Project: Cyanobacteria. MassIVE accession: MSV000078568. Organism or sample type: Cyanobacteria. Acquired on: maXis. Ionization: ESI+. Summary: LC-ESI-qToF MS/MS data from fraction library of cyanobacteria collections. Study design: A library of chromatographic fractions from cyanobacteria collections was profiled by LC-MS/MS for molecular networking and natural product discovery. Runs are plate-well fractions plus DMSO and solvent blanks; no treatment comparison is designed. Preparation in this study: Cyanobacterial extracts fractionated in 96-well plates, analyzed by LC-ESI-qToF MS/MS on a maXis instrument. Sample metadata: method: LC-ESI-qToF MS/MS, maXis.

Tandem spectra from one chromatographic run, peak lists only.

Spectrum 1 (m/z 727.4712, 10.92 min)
big peaks [above 50% of base peak]:
417.360,725.710
mid-size peaks [10-50%]:
105.095,201.003,252.937,253.933,287.139,291.350,307.230,311.336,320.929,376.968,388.951,405.011,456.957,557.162,685.604,687.592,723.659,724.538,725.171,725.821

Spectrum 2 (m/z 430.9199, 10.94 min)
big peaks [above 50% of base peak]:
226.951
mid-size peaks [10-50%]:
149.022,158.963,161.018,184.890,227.957,320.869,428.733,429.167,429.318
small peaks [below 10%]:
138.961,149.051,159.977,167.031,252.888,264.132,274.254,289.178,291.101,415.259,416.245,428.274

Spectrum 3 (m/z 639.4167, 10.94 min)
big peaks [above 50% of base peak]:
639.411
mid-size peaks [10-50%]:
226.968,283.266,341.200,370.239,502.412,569.315,611.381,637.387
small peaks [below 10%]:
193.106,280.896,292.866,294.277,310.346,319.227,365.213,380.826,459.286,508.547,511.284,551.326,555.385

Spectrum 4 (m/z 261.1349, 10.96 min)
big peaks [above 50% of base peak]:
188.982,259.071,259.109
mid-size peaks [10-50%]:
173.109,174.113,259.285

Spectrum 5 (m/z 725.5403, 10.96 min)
big peaks [above 50% of base peak]:
725.535
mid-size peaks [10-50%]:
141.053,252.873,417.267,449.287,471.311,627.453,685.440,721.707,723.464,723.519
small peaks [below 10%]:
107.009,215.115,393.761,403.229,419.170,460.382,657.358,662.631,721.485,722.513,723.917

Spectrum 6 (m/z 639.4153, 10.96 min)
big peaks [above 50% of base peak]:
639.406
mid-size peaks [10-50%]:
569.310
small peaks [below 10%]:
115.130,177.088,219.100,243.171,284.278,311.318,315.253,352.903,388.283,443.254,449.207,486.365,501.363,506.707,570.313,593.586,601.382,636.383,637.414,637.699

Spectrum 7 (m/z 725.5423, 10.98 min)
big peaks [above 50% of base peak]:
159.000,685.601,722.795
mid-size peaks [10-50%]:
168.133,291.310,297.286,305.204,311.267,418.368,444.364,447.374,449.439,455.417,479.415,524.955,534.153,562.385,675.687,682.887,682.924,709.625,722.023

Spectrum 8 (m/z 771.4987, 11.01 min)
big peaks [above 50% of base peak]:
227.062,469.525,499.139
mid-size peaks [10-50%]:
159.042,249.229,343.388,347.959,362.069,363.104,364.125,431.123,462.451,469.063,470.530,566.601,621.794,635.188,706.817,707.989,768.873,769.001,769.997

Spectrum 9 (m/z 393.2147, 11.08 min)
big peaks [above 50% of base peak]:
159.003,167.072,175.119,186.933,191.076,215.158,227.006,242.253,259.048,325.304,353.258,390.400,391.293
mid-size peaks [10-50%]:
293.236,311.264,321.938

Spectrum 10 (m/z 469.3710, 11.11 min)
big peaks [above 50% of base peak]:
215.137
mid-size peaks [10-50%]:
158.966,200.071,242.251,265.969,270.984,336.928,343.113,365.026,369.251,396.741,398.261,400.250,428.298,431.327,451.366,466.540,466.832,467.215,467.334,467.490,467.532

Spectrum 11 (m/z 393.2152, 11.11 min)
big peaks [above 50% of base peak]:
393.210
mid-size peaks [10-50%]:
158.962
small peaks [below 10%]:
151.150,189.087,217.128,219.209,226.263,226.947,227.952,257.028,279.200,319.195,391.154,391.193,391.356

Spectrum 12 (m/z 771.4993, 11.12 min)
big peaks [above 50% of base peak]:
771.488
mid-size peaks [10-50%]:
102.033,112.998,125.883,226.954,430.910,447.318,449.342,469.918,494.564,498.902,566.893,621.486,634.871,706.683,755.518,768.676,769.430,769.475,769.514,769.620,769.712

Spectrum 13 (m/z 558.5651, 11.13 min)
big peaks [above 50% of base peak]:
513.387,558.559
mid-size peaks [10-50%]:
467.345,514.395,515.400,555.343
small peaks [below 10%]:
130.156,165.100,216.926,247.096,248.101,282.315,305.154,352.901,353.039,378.940,421.242,480.505,516.399,554.606,556.437,556.507

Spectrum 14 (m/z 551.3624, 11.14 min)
big peaks [above 50% of base peak]:
497.279
mid-size peaks [10-50%]:
498.283,551.357
small peaks [below 10%]:
122.100,133.105,197.971,221.132,254.285,282.320,298.309,308.119,364.177,441.216,442.217,473.659,481.246,481.271,483.302,486.304,496.185,499.334,549.571

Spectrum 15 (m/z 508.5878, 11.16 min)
big peaks [above 50% of base peak]:
508.582
small peaks [below 10%]:
85.094,98.976,201.097,226.947,270.317,329.171,371.174,371.799,376.229,393.964,424.312,430.298,437.234,438.248,440.184,441.299,447.796,469.331,481.537,505.532,506.486

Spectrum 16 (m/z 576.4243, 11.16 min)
big peaks [above 50% of base peak]:
307.108,363.171,475.297,520.356
mid-size peaks [10-50%]:
239.958,251.046,279.813,300.683,308.111,364.174,419.238,420.250,442.854,476.300,507.134,521.356,573.293,573.363,573.450,573.582,574.436,576.419

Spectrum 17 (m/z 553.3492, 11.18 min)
big peaks [above 50% of base peak]:
497.279
mid-size peaks [10-50%]:
441.212,498.281,499.284,550.629,551.355,551.630
small peaks [below 10%]:
111.118,221.049,254.291,255.293,297.156,298.337,308.893,385.159,386.290,442.218,551.822

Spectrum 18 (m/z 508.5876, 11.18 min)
big peaks [above 50% of base peak]:
508.582
small peaks [below 10%]:
133.087,226.956,227.958,254.285,259.116,270.320,271.320,300.876,306.890,320.227,371.167,383.233,421.235,422.219,440.076,463.356,469.329,480.511,505.524,506.284,506.575

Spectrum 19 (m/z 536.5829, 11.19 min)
big peaks [above 50% of base peak]:
536.577
mid-size peaks [10-50%]:
265.962,284.293
small peaks [below 10%]:
129.989,189.084,226.953,286.307,307.806,322.857,329.005,354.374,387.155,453.788,469.336,471.817,480.515,492.551,533.320,533.404,534.341,534.468,534.555

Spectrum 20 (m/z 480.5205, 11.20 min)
big peaks [above 50% of base peak]:
256.263,441.298
mid-size peaks [10-50%]:
160.975,165.171,171.062,228.232,257.262,292.123,310.900,326.347,330.255,340.361,345.081,404.994,406.670,433.338,442.417,450.655,477.313,478.282,478.318,478.470

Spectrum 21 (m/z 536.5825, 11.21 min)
big peaks [above 50% of base peak]:
536.577
small peaks [below 10%]:
129.988,143.107,158.967,226.954,265.963,270.316,284.296,289.791,303.214,319.796,333.206,341.375,418.054,449.393,469.335,469.800,492.548,494.531,495.556,534.325,534.842

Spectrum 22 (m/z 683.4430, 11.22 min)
big peaks [above 50% of base peak]:
683.435
mid-size peaks [10-50%]:
681.377
small peaks [below 10%]:
123.132,137.140,158.969,208.158,226.949,235.120,265.272,285.151,286.315,337.152,359.031,580.531,599.539,611.922,615.062,678.764,680.918,681.414,681.560,681.910

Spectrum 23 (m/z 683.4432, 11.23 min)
big peaks [above 50% of base peak]:
683.433
mid-size peaks [10-50%]:
226.959
small peaks [below 10%]:
144.082,147.077,150.046,175.002,208.028,247.126,257.095,281.048,343.983,429.089,446.886,460.220,476.949,495.267,536.583,566.869,613.168,613.343,680.435,681.417

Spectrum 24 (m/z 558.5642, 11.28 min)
big peaks [above 50% of base peak]:
558.558
mid-size peaks [10-50%]:
283.322,342.217,451.195,499.367,503.330,504.321
small peaks [below 10%]:
216.925,273.147,279.083,322.978,435.390,446.385,457.240,471.204,481.326,493.130,513.332,517.525,555.343,555.538,556.299

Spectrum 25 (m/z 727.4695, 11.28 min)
big peaks [above 50% of base peak]:
727.461
mid-size peaks [10-50%]:
685.438,725.446,725.521
small peaks [below 10%]:
171.041,221.078,244.159,252.879,277.138,294.960,320.867,325.178,447.917,449.264,481.265,569.315,592.799,687.444,692.421,723.622,724.484,725.571

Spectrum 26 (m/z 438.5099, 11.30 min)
big peaks [above 50% of base peak]:
438.504
small peaks [below 10%]:
149.021,150.034,185.889,237.099,242.280,273.055,302.950,321.367,322.010,322.714,369.060,371.163,371.231,373.250,379.226,392.396,411.217,418.314,433.408,435.249,435.284

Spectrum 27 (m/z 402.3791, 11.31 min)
big peaks [above 50% of base peak]:
402.373
mid-size peaks [10-50%]:
150.091,175.073,275.108
small peaks [below 10%]:
132.076,184.887,215.123,226.951,283.171,303.169,357.272,361.252,371.112,373.708,376.974,399.300,400.304,400.388

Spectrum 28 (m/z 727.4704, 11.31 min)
big peaks [above 50% of base peak]:
371.211,430.913,524.826,685.440,686.439,723.520,723.719,724.505,725.530,725.599
mid-size peaks [10-50%]:
95.087,187.939,226.950,227.198,277.099,311.195,339.296,355.908,431.913,478.897,481.178,725.766

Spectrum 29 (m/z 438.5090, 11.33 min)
big peaks [above 50% of base peak]:
438.504
small peaks [below 10%]:
85.881,158.154,173.085,189.032,196.121,203.066,214.252,242.253,242.278,250.072,284.291,287.144,337.130,351.111,352.163,367.971,394.892,435.020,435.291,436.223,436.288

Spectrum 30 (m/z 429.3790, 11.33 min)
big peaks [above 50% of base peak]:
165.090,226.951
mid-size peaks [10-50%]:
151.147,158.965,163.113,166.093,177.090,205.120,219.139,427.247,427.304
small peaks [below 10%]:
149.095,164.116,173.098,191.109,195.130,203.117,206.098,215.139,303.250,362.930,420.936

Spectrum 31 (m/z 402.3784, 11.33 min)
big peaks [above 50% of base peak]:
150.093,265.956
mid-size peaks [10-50%]:
115.057,129.987,132.083,151.089,163.072,197.974,200.950,221.974,266.963,267.093,268.859,335.269,357.234,374.135,399.299,400.217,400.311

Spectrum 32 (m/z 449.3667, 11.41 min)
big peaks [above 50% of base peak]:
227.006,237.932,243.999,292.282,295.004,337.322,447.295
mid-size peaks [10-50%]:
121.019,161.170,201.123,216.975,279.254

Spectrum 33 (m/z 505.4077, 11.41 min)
big peaks [above 50% of base peak]:
502.614,503.615
mid-size peaks [10-50%]:
184.935,193.003,227.001,232.146,253.883,265.737,284.356,371.250,431.442,433.338,437.338,438.337,439.267,451.351,455.424,460.395,464.140,465.418,502.554,503.405

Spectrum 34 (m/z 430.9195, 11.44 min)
big peaks [above 50% of base peak]:
227.062
mid-size peaks [10-50%]:
159.042,428.438,429.372
small peaks [below 10%]:
65.910,153.158,159.070,161.058,165.177,179.193,189.181,191.196,205.222,226.930,242.191,245.237,266.094,285.982,295.075,323.324,425.954,429.280

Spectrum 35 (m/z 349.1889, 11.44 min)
big peaks [above 50% of base peak]:
136.168,162.978,211.242,241.163,319.093,347.336
mid-size peaks [10-50%]:
347.311,347.386,347.420

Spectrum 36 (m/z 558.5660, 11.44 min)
big peaks [above 50% of base peak]:
556.712
mid-size peaks [10-50%]:
122.154,123.160,192.199,219.209,248.292,278.348,319.292,327.144,337.413,342.398,347.292,350.915,354.054,356.351,487.484,517.766,555.568,555.629,555.706,555.831,556.110

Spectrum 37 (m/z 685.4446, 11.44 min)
big peaks [above 50% of base peak]:
683.762
mid-size peaks [10-50%]:
681.875,682.755,682.876,683.882
small peaks [below 10%]:
171.090,244.066,266.087,272.326,295.249,305.048,363.094,379.007,385.401,435.012,451.233,587.552,614.821,632.384,640.935,682.925,683.920

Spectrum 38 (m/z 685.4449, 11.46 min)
big peaks [above 50% of base peak]:
683.762
mid-size peaks [10-50%]:
121.160,162.179,186.173,207.205,210.202,214.261,227.064,235.255,273.270,327.314,404.328,431.452,502.404,504.110,681.777,682.323,682.916,683.004,683.483,683.680,683.927

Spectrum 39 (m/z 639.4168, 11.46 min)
big peaks [above 50% of base peak]:
122.157,231.224,255.212,266.091,267.248,271.276,299.121,301.291,313.295,357.328,446.959,569.587,570.609,572.555,594.813,618.776,621.359,637.209,637.649,637.732,637.788,637.849

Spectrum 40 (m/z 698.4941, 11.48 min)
big peaks [above 50% of base peak]:
227.060,431.120,567.175
mid-size peaks [10-50%]:
141.085,147.186,159.047,163.153,278.145,280.113,321.026,355.062,419.482,420.477,462.177,617.408,627.231,630.826,632.898,633.817,695.782,695.828,696.853

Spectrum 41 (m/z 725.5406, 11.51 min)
big peaks [above 50% of base peak]:
321.021,685.763,686.767,687.777,723.833
mid-size peaks [10-50%]:
121.079,130.045,163.114,215.253,253.010,254.287,272.806,312.076,349.331,421.490,434.434,552.629,591.243,662.786,666.256,721.821,723.793

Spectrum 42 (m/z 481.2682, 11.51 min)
big peaks [above 50% of base peak]:
169.160,414.462,441.513,445.499
mid-size peaks [10-50%]:
130.054,167.113,170.141,209.138,217.215,266.092,289.717,349.357,381.366,382.226,410.332,411.185,442.522,454.307,462.721,479.559,479.739

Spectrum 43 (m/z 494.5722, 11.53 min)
big peaks [above 50% of base peak]:
453.555
mid-size peaks [10-50%]:
159.043,187.127,227.062,454.558
small peaks [below 10%]:
189.137,277.339,293.109,354.272,357.329,363.100,427.336,437.461,452.998,453.146,454.027,455.551,460.738,477.771,491.541,492.535,492.923

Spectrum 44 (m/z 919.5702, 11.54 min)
big peaks [above 50% of base peak]:
591.548
mid-size peaks [10-50%]:
159.041,476.487,477.498,494.805,503.486,504.497,531.497,559.508,592.546,607.540,609.567,659.598,660.610,677.619,678.633,679.642,832.956,833.953,875.988,901.978,918.006

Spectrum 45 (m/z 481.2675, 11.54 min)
big peaks [above 50% of base peak]:
397.356,441.517,442.514
mid-size peaks [10-50%]:
178.134,227.063,237.017,298.251,349.366,375.384,395.321,400.164,439.495,441.275,463.725,464.725,479.378,479.513,479.571

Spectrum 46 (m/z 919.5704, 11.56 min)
big peaks [above 50% of base peak]:
591.544
mid-size peaks [10-50%]:
227.056,476.489,494.806,503.491,504.499,531.495,532.511,559.505,563.543,592.552,593.555,609.564,677.622,678.629,832.957
small peaks [below 10%]:
477.494,485.463,560.509,565.523,573.534,659.601

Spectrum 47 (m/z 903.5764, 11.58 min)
big peaks [above 50% of base peak]:
227.061,565.516,625.566,635.177,703.200
mid-size peaks [10-50%]:
295.075,363.102,431.126,499.138,503.487,532.489,537.505,538.516,581.552,607.554,624.579,626.573,627.575,771.234,854.953,885.976,886.980

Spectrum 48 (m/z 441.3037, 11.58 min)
big peaks [above 50% of base peak]:
438.713,439.717
mid-size peaks [10-50%]:
134.122,227.061,329.351,339.350,371.346,372.443,383.356,397.436,399.411,438.455,438.806,438.837,439.446,439.486
small peaks [below 10%]:
372.348,439.163

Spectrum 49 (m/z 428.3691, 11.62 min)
big peaks [above 50% of base peak]:
227.062
mid-size peaks [10-50%]:
165.173,166.170,177.171
small peaks [below 10%]:
106.936,107.139,122.155,137.131,149.177,159.041,174.155,177.197,191.193,200.213,203.195,205.247,275.337,299.234,303.378,340.936,353.990,360.107

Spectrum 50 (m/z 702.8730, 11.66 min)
big peaks [above 50% of base peak]:
227.061,431.119,499.143
mid-size peaks [10-50%]:
159.041,295.076,363.099,432.457,433.130,565.723,567.159,633.811,635.185,635.781,669.782,699.332,699.839,700.799,700.863,700.988
small peaks [below 10%]:
293.116,362.846,634.221

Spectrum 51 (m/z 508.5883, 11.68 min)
big peaks [above 50% of base peak]:
227.057,371.341,441.511,466.728
mid-size peaks [10-50%]:
155.145,167.120,184.982,216.198,265.062,271.207,373.430,381.370,383.305,437.441,442.508,462.936,465.483,466.553,467.715,505.753,506.535,506.795

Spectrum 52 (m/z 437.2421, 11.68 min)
big peaks [above 50% of base peak]:
149.093,173.101,184.978,203.207,253.000,275.304,275.340,299.110,301.313,321.024,322.015,369.425,370.367,371.354,382.354,434.442,434.505,435.506
mid-size peaks [10-50%]:
403.991,435.437

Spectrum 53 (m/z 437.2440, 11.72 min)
big peaks [above 50% of base peak]:
95.131,189.180,211.175,243.810,252.995,275.928,321.261,323.023,367.377,371.338,434.454,435.437,435.497
mid-size peaks [10-50%]:
184.978,246.828,330.997,350.855,374.437,435.687

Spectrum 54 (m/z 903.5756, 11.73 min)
big peaks [above 50% of base peak]:
538.515,565.517,625.565
mid-size peaks [10-50%]:
503.485,521.505,537.507,539.520,566.520,567.527,581.553,607.544,626.566,627.571,885.979
small peaks [below 10%]:
227.062,504.492,522.506,540.521,582.560,606.537,608.551,886.977

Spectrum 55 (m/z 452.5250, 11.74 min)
big peaks [above 50% of base peak]:
188.122,215.203,218.275,244.062,252.987,254.020,308.083,325.051,329.332,368.984,383.339,394.433,412.352,415.231,431.384,449.410,450.449,450.485,452.520
mid-size peaks [10-50%]:
449.475

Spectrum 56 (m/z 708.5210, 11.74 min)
big peaks [above 50% of base peak]:
495.504,551.594,663.772
mid-size peaks [10-50%]:
227.057,439.416,440.415,496.505,497.509,552.596,553.608,575.773,607.677,639.710,664.779,665.772,705.753,706.841
small peaks [below 10%]:
172.172,327.237,329.307,431.125,705.854

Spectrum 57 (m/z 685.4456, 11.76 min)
big peaks [above 50% of base peak]:
683.600

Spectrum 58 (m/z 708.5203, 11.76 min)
big peaks [above 50% of base peak]:
495.386,551.461,663.612
mid-size peaks [10-50%]:
439.308,496.390,497.389,552.466,607.535,664.617,665.625
small peaks [below 10%]:
383.232,440.312,441.325,553.463,608.545,705.553

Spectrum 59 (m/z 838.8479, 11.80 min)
big peaks [above 50% of base peak]:
173.122,227.009
mid-size peaks [10-50%]:
174.125,175.166,431.033,567.030,703.037,771.048
small peaks [below 10%]:
146.156,160.157,171.162,176.174,178.191,179.197,267.029,337.254,435.246,449.376,499.028,554.758,635.031,674.046

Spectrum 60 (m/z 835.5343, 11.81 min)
big peaks [above 50% of base peak]:
173.165
mid-size peaks [10-50%]:
174.168,227.065,567.175
small peaks [below 10%]:
115.112,157.167,171.147,175.212,176.201,176.227,177.229,226.061,299.338,307.246,363.109,390.441,431.118,445.484,568.169,568.212,685.784,686.761
